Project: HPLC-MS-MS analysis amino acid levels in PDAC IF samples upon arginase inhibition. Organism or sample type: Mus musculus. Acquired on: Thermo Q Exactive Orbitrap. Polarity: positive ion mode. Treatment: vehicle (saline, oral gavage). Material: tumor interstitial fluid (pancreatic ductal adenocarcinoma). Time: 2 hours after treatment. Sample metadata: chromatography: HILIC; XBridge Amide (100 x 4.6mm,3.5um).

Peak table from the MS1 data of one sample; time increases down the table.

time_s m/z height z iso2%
314 453.167 1.6e5 - -
314 172.097 9.4e4 - -
314 166.097 9.2e4 - -
314 165.113 7.7e4 - -
314 82.945 6.3e4 - -
314 106.086 5.7e4 - -
314 110.060 5.5e4 - -
314 482.404 4.3e4 - -
314 129.066 3.5e4 - -
314 181.170 3.5e4 - -
314 216.021 3.3e4 - -
315 374.362 6.7e5 - -
315 372.347 6.6e5 1 -
315 200.996 3.6e5 - -
315 104.070 2.8e5 - -
315 100.076 2.5e5 - -
315 393.188 8.0e4 - -
315 438.378 5.6e4 - -
315 138.128 4.1e4 - -
315 96.055 3.9e4 - -
317 330.336 4.1e5 - -
317 460.310 2.1e5 - -
317 416.284 1.8e5 - -
317 141.102 9.1e4 - -
317 328.321 8.3e4 - -
317 344.315 6.5e4 - -
317 67.029 5.0e4 - -
318 346.310 9.1e5 1 -
318 300.289 6.8e5 - -
318 270.315 6.6e5 - -
318 174.149 6.5e5 - -
318 431.239 6.5e5 1 -
318 298.347 5.5e5 - -
318 326.377 4.9e5 1 -
318 288.290 4.8e5 - -
318 313.321 4.7e5 1 -
318 299.161 4.1e5 - -
318 358.242 2.9e5 - -
318 314.217 2.6e5 - -
318 490.321 2.2e5 - -
318 134.095 2.1e5 - -
318 446.295 1.9e5 - -
318 376.356 1.8e5 - -
318 89.059 1.7e5 - -
318 214.180 1.7e5 - -
318 334.310 1.6e5 - -
318 243.099 1.4e5 - -
318 206.982 1.3e5 - -
318 343.188 1.2e5 - -
318 193.156 1.2e5 - -
318 423.198 1.1e5 - -
318 324.243 1.1e5 - -
318 156.138 1.1e5 - -
318 89.057 1.0e5 - -
318 467.224 9.3e4 - -
318 143.118 8.1e4 - -
318 418.243 5.6e4 - -
318 110.071 4.9e4 - -
319 320.294 8.2e5 1 -
319 318.278 7.9e5 1 -
319 200.237 6.3e5 - -
319 214.253 5.6e5 - -
319 91.052 4.8e5 - -
319 286.310 4.5e5 1 -
319 456.403 4.5e5 1 -
319 302.305 4.1e5 - -
319 242.284 3.9e5 - -
319 276.268 3.9e5 - -
319 83.081 3.3e5 - -
319 312.362 3.0e5 - -
319 450.358 2.7e5 - -
319 212.237 2.5e5 - -
319 416.372 2.5e5 - -
319 452.373 2.4e5 - -
319 432.191 2.4e5 - -
319 399.358 2.3e5 - -
319 314.341 2.3e5 - -
319 340.392 2.3e5 - -
319 244.263 2.2e5 - -
319 366.291 2.1e5 - -
319 454.389 2.1e5 - -
319 338.260 2.0e5 - -
319 353.352 2.0e5 - -
319 272.294 1.9e5 - -
319 335.221 1.8e5 - -
319 232.191 1.8e5 - -
319 369.383 1.8e5 - -
319 332.552 1.7e5 - -
319 316.320 1.5e5 - -
319 184.073 1.3e5 - -
319 302.285 1.2e5 - -
319 162.055 1.1e5 - -
319 400.377 1.0e5 - -
319 83.332 1.0e5 - -
319 385.378 9.4e4 - -
319 76.324 9.3e4 - -
319 317.211 7.7e4 - -
319 99.055 5.9e4 - -
319 82.042 5.4e4 - -
321 283.175 5.2e5 - -
